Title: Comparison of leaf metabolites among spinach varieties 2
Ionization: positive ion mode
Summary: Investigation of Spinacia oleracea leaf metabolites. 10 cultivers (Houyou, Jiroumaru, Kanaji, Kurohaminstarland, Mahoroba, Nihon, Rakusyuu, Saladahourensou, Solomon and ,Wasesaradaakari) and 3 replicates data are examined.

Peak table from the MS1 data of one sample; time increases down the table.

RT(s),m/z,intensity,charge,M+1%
629,460.713,1.0e4,-,-
635,541.282,1.3e4,-,-
636,921.351,1.3e4,-,-
638,690.997,1.4e4,-,-
638,552.800,1.4e4,-,-
638,394.861,1.2e4,-,-
638,249.207,1.1e4,-,-
640,198.076,1.1e4,-,-
642,198.077,1.0e4,-,-
644,789.747,1.6e4,-,-
644,1382.015,1.5e4,-,-
644,1105.625,1.3e4,-,-
645,614.248,2.3e4,-,-
649,691.012,2.1e4,-,-
649,921.334,1.2e4,-,-
651,614.238,2.4e4,-,-
651,552.819,2.0e4,-,-
651,789.734,1.8e4,-,-
651,394.875,1.7e4,-,-
651,425.245,1.6e4,-,-
651,502.565,1.6e4,-,-
651,460.681,1.3e4,-,-
651,921.349,1.2e4,-,-
651,368.550,1.2e4,-,-
653,394.869,1.5e4,-,-
653,249.207,1.0e4,-,-
655,691.031,2.5e4,-,-
655,502.572,1.5e4,-,-
660,1146.752,1.3e4,-,-
662,394.879,1.6e4,-,-
662,502.566,1.4e4,-,-
662,460.690,1.3e4,-,-
664,552.825,1.9e4,-,-
664,541.281,1.4e4,-,-
664,1382.008,1.4e4,-,-
676,614.270,2.3e4,-,-
676,552.849,1.8e4,-,-
676,812.417,1.7e4,-,-
676,394.895,1.6e4,-,-
676,502.587,1.5e4,-,-
676,921.391,1.4e4,-,-
676,460.709,1.3e4,-,-
676,1105.660,1.3e4,-,-
676,425.271,1.2e4,-,-
677,614.278,1.1e4,-,-
681,691.069,2.0e4,-,-
681,614.290,2.0e4,-,-
681,789.787,1.5e4,-,-
681,921.415,1.4e4,-,-
681,348.071,1.4e4,-,-
681,236.184,1.1e4,-,-
681,394.903,1.1e4,-,-
683,552.873,1.3e4,-,-
685,502.592,1.3e4,-,-
689,552.834,1.8e4,-,-
689,394.883,1.5e4,-,-
695,921.371,1.4e4,-,-
696,611.288,1.1e4,-,-
696,539.600,1.1e4,-,-
698,614.262,3.0e4,-,-
698,552.842,2.5e4,-,-
698,789.767,2.4e4,-,-
698,394.889,2.0e4,-,-
698,921.388,1.9e4,-,-
698,460.701,1.6e4,-,-
699,308.082,3.8e4,2,26
699,691.015,2.5e4,-,-
699,502.565,1.7e4,-,-
699,153.542,1.5e4,-,-
699,308.086,1.3e4,-,-
699,236.184,1.1e4,-,-
701,614.239,2.5e4,-,-
701,429.119,2.4e4,-,-
701,394.872,1.8e4,-,-
701,425.245,1.7e4,-,-
701,460.683,1.6e4,-,-
701,368.548,1.4e4,-,-
702,614.247,3.1e4,-,-
702,552.824,2.5e4,-,-
702,789.737,2.4e4,-,-
702,394.877,2.2e4,-,-
702,425.252,2.1e4,-,-
702,539.606,1.4e4,-,-
702,368.552,1.2e4,-,-
706,691.026,3.2e4,-,-
706,502.570,1.5e4,-,-
706,249.207,1.1e4,-,-
707,541.282,1.6e4,-,-
709,245.077,1.3e4,-,-
714,614.278,2.2e4,-,-
714,691.060,2.1e4,-,-
714,921.398,1.6e4,-,-
714,551.352,1.6e4,2,71
714,460.711,1.1e4,-,-
722,286.104,1.7e4,-,-
726,359.737,1.5e4,-,-
726,359.735,1.1e4,-,-
728,691.049,3.2e4,-,-
728,789.770,2.9e4,-,-
728,1382.050,2.3e4,-,-
